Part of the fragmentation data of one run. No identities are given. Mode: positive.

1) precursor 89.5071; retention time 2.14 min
78.0008  937
79.0212  999

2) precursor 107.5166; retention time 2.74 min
86.0070  999
88.9332  650
88.9520  578
89.0082  722
89.9616  481
90.9446  433
96.0105  975
96.9497  662
97.0280  867
100.8878  229

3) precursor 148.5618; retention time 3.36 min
86.0198  658
88.0188  731
105.0347  597
106.9893  524
110.0353  280
113.9650  865
116.9726  609
117.0049  646
122.0181  646
124.0289  853
126.9214  560
129.9288  695
130.0036  621
131.9725  853
132.0018  999
132.9439  573
137.1156  317
139.9607  573

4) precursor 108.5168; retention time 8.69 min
86.9980  999
98.0143  910

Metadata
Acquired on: maXis
Sample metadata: run type: blank; method: C18 reverse phase, ESI positive, maXis Impact HD
Study: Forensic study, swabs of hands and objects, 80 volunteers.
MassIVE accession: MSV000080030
